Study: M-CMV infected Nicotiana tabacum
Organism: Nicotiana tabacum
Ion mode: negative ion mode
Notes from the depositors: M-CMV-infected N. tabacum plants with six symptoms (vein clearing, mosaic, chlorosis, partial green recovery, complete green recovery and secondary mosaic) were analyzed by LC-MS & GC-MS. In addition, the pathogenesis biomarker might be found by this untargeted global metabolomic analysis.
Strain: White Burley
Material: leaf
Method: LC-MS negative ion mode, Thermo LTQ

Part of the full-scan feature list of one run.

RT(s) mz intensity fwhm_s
351 123.1 9.5e3 8
351 859.4 8.0e3 19
351 599.5 7.3e3 3
351 843.6 5.4e4 5
351 393.3 3.7e4 3
351 432.4 1.9e4 3
351 395.4 1.6e4 3
351 874.7 1.6e4 23
351 419.5 1.6e4 4
351 861.6 1.2e4 6
351 721.7 1.0e4 7
351 167.1 9.6e3 5
351 872.8 6.9e3 3
351 821.9 6.8e3 4
351 917.0 6.2e3 4
351 918.1 6.1e3 7
351 871.6 5.5e3 5
351 360.4 5.3e3 6
351 885.3 5.0e3 3
352 703.2 2.0e4 5
352 689.3 1.7e4 4
352 802.8 9.6e3 4
352 779.6 9.2e3 4
352 704.6 8.2e3 1
352 731.7 6.0e3 6
353 447.5 1.5e4 39
353 671.5 1.5e4 5
354 735.6 1.3e4 7
354 459.6 8.9e3 21
354 561.7 7.9e3 19
355 396.4 8.6e3 3
355 297.4 5.5e3 3
355 480.5 1.3e5 2
355 736.6 1.4e4 4
355 542.1 1.3e4 2
355 400.1 1.1e4 2
355 383.5 6.6e3 3
355 397.3 6.2e3 5
356 185.1 2.0e4 103
356 541.5 5.4e3 3
356 774.7 6.3e3 21
359 599.4 3.9e4 2
359 719.6 2.9e4 8
359 334.5 5.6e3 5
359 837.6 8.3e4 3
360 747.3 2.6e4 7
360 644.7 9.5e3 29
360 353.4 5.9e3 4
360 661.8 5.5e3 18
361 917.5 7.1e3 20
361 923.6 2.3e4 2
361 693.6 2.2e4 4
361 909.4 5.1e3 4
362 873.0 6.2e3 10
363 741.5 1.7e5 4
363 907.4 2.3e4 5
363 736.7 5.2e3 3
364 618.7 6.3e3 22
365 765.7 5.8e3 15
365 173.0 1.7e4 40
365 373.4 8.0e3 6
366 793.7 9.9e4 8
366 831.7 2.5e4 47
366 311.5 1.7e4 2
367 923.2 1.1e4 9
367 924.4 1.0e4 6
368 815.6 4.7e5 6
368 372.3 9.6e3 2
368 853.6 5.8e3 3
368 937.5 7.0e4 9
368 373.1 5.3e4 2
368 329.0 3.5e4 2
368 936.7 1.3e4 9
368 667.6 7.4e3 7
369 400.5 9.6e3 2
369 924.1 6.8e3 4
370 923.5 8.5e3 4
372 832.7 1.9e4 42
373 373.0 2.7e5 3
373 659.6 4.9e4 3
373 941.5 9.8e3 11
373 255.4 3.7e5 3
373 372.9 3.4e5 3
373 329.0 2.5e5 3
373 90.9 1.1e5 3
373 135.0 9.4e4 3
373 372.3 8.0e4 2
373 659.2 3.7e4 2
373 859.6 7.1e3 5
374 112.0 4.4e4 212
374 745.6 1.3e4 3
374 747.7 9.2e3 4
374 841.7 7.6e3 4
374 913.4 3.6e4 4
374 184.1 1.8e4 110
374 371.5 7.4e3 4
375 935.5 5.1e3 3
376 144.9 2.8e4 13
378 133.0 6.0e3 26
382 146.0 5.3e3 22
